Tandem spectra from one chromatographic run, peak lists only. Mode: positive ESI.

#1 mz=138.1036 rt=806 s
m/z|RA
96.043|5
115.965|14
116.973|10
121.075|4
122.071|4
138.104|100

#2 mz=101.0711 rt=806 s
m/z|RA
89.000|5
101.070|100

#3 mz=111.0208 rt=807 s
m/z|RA
79.000|13
87.934|12
88.005|50
96.957|11
97.010|100
98.007|27
99.898|5
100.014|7
101.119|12
106.015|95
107.019|16
109.019|6
111.019|14

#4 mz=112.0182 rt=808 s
m/z|RA
79.000|19
82.051|4
88.005|39
89.003|11
97.010|100
98.008|22
98.853|2
98.997|9
100.004|4
100.989|5
101.010|6
106.015|36
107.012|35
108.012|4
108.851|3
109.017|16
112.019|5

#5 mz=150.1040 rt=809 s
m/z|RA
80.950|6
83.061|10
108.062|6
110.062|6
111.055|12
116.966|12
124.086|16
133.069|6
135.065|7
146.045|9
150.103|100

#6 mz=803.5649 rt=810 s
m/z|RA
82.946|3
139.148|3
185.890|2
191.904|3
208.891|4
297.009|3
323.257|4
325.212|3
337.108|3
338.277|5
340.309|3
376.016|3
378.266|3
383.208|3
410.163|3
441.797|3
447.317|2
486.439|3
521.283|3
521.316|5
522.318|6
523.273|3
523.331|6
547.077|3
577.481|4
592.521|3
602.533|3
623.633|4
636.987|5
637.482|4
638.478|5
647.507|3
658.491|3
674.849|3
800.610|4
803.566|100

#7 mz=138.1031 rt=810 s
m/z|RA
80.950|10
81.066|8
83.060|3
96.082|8
116.978|10
121.070|4
123.050|5
138.105|100

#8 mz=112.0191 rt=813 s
m/z|RA
88.005|53
89.995|6
97.009|100
98.007|32
99.010|7
100.014|9
106.014|47
107.013|15
109.019|12
109.878|3
110.016|11
112.021|6

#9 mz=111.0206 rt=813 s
m/z|RA
88.005|59
97.010|100
98.009|18
100.008|9
101.010|8
101.946|4
106.016|32
107.013|29
109.020|29
111.023|13

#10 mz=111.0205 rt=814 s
m/z|RA
78.997|8
88.006|23
97.009|100
100.015|16
106.016|87
107.014|6
109.021|23

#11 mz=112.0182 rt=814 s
m/z|RA
78.999|7
83.057|11
87.913|7
88.005|30
88.944|6
89.004|8
89.022|7
89.088|7
89.991|12
97.010|85
98.007|64
100.015|17
101.013|43
106.015|100
107.013|48
108.013|16
109.019|19
112.018|8

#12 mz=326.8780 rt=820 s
m/z|RA
80.948|32
90.976|73
158.964|52
183.077|16
185.051|16
185.100|13
186.068|15
189.165|20
190.913|18
201.062|18
209.097|21
212.879|14
220.869|15
222.868|21
223.868|22
227.074|16
228.892|21
229.048|18
233.903|26
235.890|43
237.896|33
238.877|23
243.889|22
253.088|28
255.068|23
256.885|16
261.898|100
263.897|23
271.093|29
279.900|25
284.927|17
285.073|15
286.911|16
311.322|17
325.160|14
325.180|14

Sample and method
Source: Citrus sinensis
Instrument: maXis 4G
Study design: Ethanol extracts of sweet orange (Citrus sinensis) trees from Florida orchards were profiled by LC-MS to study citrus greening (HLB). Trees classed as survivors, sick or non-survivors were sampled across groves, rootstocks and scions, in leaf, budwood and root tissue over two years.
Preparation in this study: Ethanol extraction of leaf, budwood and root tissue; LC-MS/MS on a Bruker maXis 4G qTOF; ethanol blanks run on plates.
Sample: genotype: rootstock Swingle; setting: orchard grove; strain: Hamlin scion; disease rating: 1; extract: ethanol; material: Budwood
Project: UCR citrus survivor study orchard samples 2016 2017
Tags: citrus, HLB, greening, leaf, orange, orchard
